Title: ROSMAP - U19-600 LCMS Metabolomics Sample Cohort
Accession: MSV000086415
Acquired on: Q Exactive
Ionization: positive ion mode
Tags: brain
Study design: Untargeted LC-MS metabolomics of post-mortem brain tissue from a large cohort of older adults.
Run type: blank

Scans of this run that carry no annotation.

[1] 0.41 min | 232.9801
MZ: 81.0705 101.8807 145.1007 148.9767 155.0704 166.0660 166.9458 184.9565 191.9834 194.9407 195.9413 196.9385 209.9639 212.9510 217.1072
Relative: 4 3 3 3 3 3 13 6 5 100 9 4 4 28 11

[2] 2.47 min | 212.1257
MZ: 83.0222 113.0601 129.0480 145.0428 194.1152 195.1186 195.1311 197.1103 212.1257
Relative: 3 3 9 16 100 11 9 5 55

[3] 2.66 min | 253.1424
MZ: 59.0500 67.0551 71.0500 81.0707 83.0224 85.0655 93.0706 95.0498 95.0862 97.0655 99.0447 107.0861 109.0653 109.1017 113.0603 121.1017 123.0809 135.1174 139.1119 219.1383 235.1323 253.1412
Relative: 15 23 19 28 21 15 23 18 24 15 22 17 14 19 19 20 27 15 14 14 33 100

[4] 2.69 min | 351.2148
MZ: 65.8861 80.9485 89.9573 90.9771 90.9865 95.0499 97.0653 99.0447 101.0600 111.0444 115.0755 123.0807 163.1121 194.1152 198.1354 215.7976 274.7780 283.1539 351.2145
Relative: 5 10 6 16 6 6 12 6 11 7 7 14 9 8 6 7 8 7 100

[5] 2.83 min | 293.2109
MZ: 69.0342 69.0706 71.0499 80.9484 81.0705 83.0498 85.0654 87.0446 90.9772 95.0496 95.0862 97.0653 99.0446 107.0859 109.0654 111.0809 113.0601 119.0859 121.1013 159.1169 277.1421 293.2099
Relative: 71 43 71 52 86 43 56 51 80 58 89 68 100 46 55 49 45 51 55 47 44 62

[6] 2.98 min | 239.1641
MZ: 71.0499 81.0705 85.0654 93.0704 95.0860 97.0653 99.0445 107.0859 109.0652 111.0443 113.0600 121.1014 123.0806 125.0963 131.0857 133.1012 145.1014 179.1067 205.1222 221.1537 223.1329 239.1635
Relative: 57 76 48 53 82 51 93 58 49 54 81 50 91 54 52 46 48 97 52 88 55 100

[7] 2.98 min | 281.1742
MZ: 71.0498 81.0342 81.0705 93.0704 95.0496 95.0861 99.0446 107.0859 109.0652 111.0445 113.0601 123.0807 125.0963 127.0757 135.0804 137.0601 149.0963 151.0756 245.1540 263.1640 265.1798 281.1728
Relative: 29 28 43 27 42 38 34 31 29 27 35 35 39 24 33 23 27 24 31 57 31 100

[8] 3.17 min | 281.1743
MZ: 67.0550 71.0499 81.0341 81.0705 85.0653 93.0704 95.0496 95.0860 97.0653 99.0445 107.0860 109.0652 109.1016 113.0601 121.0651 121.1015 123.0806 127.0756 137.0598 263.1643 265.1802 281.1726
Relative: 26 35 45 63 29 34 33 51 35 38 27 38 27 40 27 36 44 35 33 54 30 100

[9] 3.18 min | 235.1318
MZ: 71.0498 79.0549 81.0705 90.9771 93.0704 95.0496 95.0860 97.0653 99.0445 107.0861 109.0652 109.1015 113.0600 119.0857 121.1014 123.0807 137.0962 163.1116 172.9776 179.1066 219.1379 221.1535
Relative: 79 45 74 75 66 90 75 50 64 46 61 58 50 50 71 100 46 48 67 44 45 91

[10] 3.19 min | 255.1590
MZ: 67.0550 71.0499 81.0705 85.0654 93.0704 95.0861 97.0652 107.0860 109.1015 119.0857 121.1015 123.0807 127.0754 133.1017 135.1170 137.0961 219.1381 221.1536 237.1483 237.1849 239.1644 255.1576
Relative: 58 75 83 67 65 100 59 46 63 44 76 100 52 46 44 71 75 53 72 52 48 50

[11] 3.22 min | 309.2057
MZ: 71.0499 81.0705 85.0654 93.0705 95.0497 95.0860 97.0652 99.0445 107.0859 111.0808 113.0599 119.0857 123.0807 127.0755 137.0962 151.0756 245.0472 273.1852 275.2003 291.1955 293.2109 309.2042
Relative: 45 80 71 62 67 82 47 92 46 74 52 41 54 38 51 39 81 60 60 70 58 100

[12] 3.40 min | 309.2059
MZ: 67.0550 71.0499 81.0705 85.0654 93.0704 95.0496 95.0860 97.0652 99.0446 101.0602 107.0859 109.0651 113.0600 119.0858 121.1015 123.0807 127.0756 133.1013 273.1846 291.1953 293.2110 309.2038
Relative: 45 44 82 58 71 84 74 56 97 100 47 64 58 59 44 44 49 44 52 77 56 95

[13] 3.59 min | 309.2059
MZ: 67.0549 71.0499 81.0705 85.0654 93.0704 95.0496 95.0860 97.0653 99.0445 107.0859 113.0600 121.1014 123.0806 127.0755 133.1012 137.0961 149.0962 273.1846 275.2007 291.1954 293.2112 309.2040
Relative: 30 40 65 44 43 54 64 38 66 33 41 33 51 29 43 33 31 38 52 65 62 100

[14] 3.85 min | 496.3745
MZ: 109.1015 154.1227 155.1259 171.1492 172.1524 307.2378 308.2221 325.2485 326.2519
Relative: 8 100 9 91 9 3 4 43 11

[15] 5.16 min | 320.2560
MZ: 319.2242 320.2254 320.2559 320.2953
Relative: 1 1 100 1

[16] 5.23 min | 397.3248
MZ: 69.0454 95.0163 145.0429 379.3139 380.3163 381.3192 397.3246
Relative: 28 4 27 100 30 3 39

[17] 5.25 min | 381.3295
MZ: 64.9781 88.8863 90.9772 91.8883 114.1285 129.0481 130.0475 131.0274 145.0429 146.0419 146.0469 147.0222 168.1882 323.1237 347.2876 348.2920 363.2330 363.3192 364.3224 365.2481 365.2996 381.3297
Relative: 1 1 2 1 1 14 1 3 20 1 1 1 1 1 2 1 1 7 2 2 3 100

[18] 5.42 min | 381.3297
MZ: 69.0454 90.9771 95.0163 129.0480 131.0273 145.0428 146.0417 146.0466 147.0222 315.1905 347.2873 363.3196 364.3217 365.2480 365.2977 366.2999 381.3296
Relative: 1 1 1 16 3 24 1 1 1 1 2 6 2 2 3 1 100

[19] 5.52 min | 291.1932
MZ: 57.0707 67.0550 71.0863 81.0706 83.0861 85.0654 85.1018 90.9772 95.0860 107.0857 109.1016 135.0807 135.1170 147.1176 149.0236 149.0960 156.9875 175.1481 235.1694 251.2000 275.2007 291.1929
Relative: 8 4 9 6 4 5 5 11 6 5 13 6 5 4 10 5 8 5 6 5 12 100

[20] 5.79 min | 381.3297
MZ: 90.9772 95.0164 113.0168 129.0481 130.0515 131.0273 145.0429 146.0419 146.0463 147.0221 347.2880 363.3190 364.3217 365.2984 366.3016 381.3297
Relative: 1 1 1 17 1 3 23 1 1 1 2 7 2 3 1 100

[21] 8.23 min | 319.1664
MZ: 90.9771 91.8890 182.8942 184.8889 213.1130 252.8764 319.1665
Relative: 10 1 1 38 2 5 100
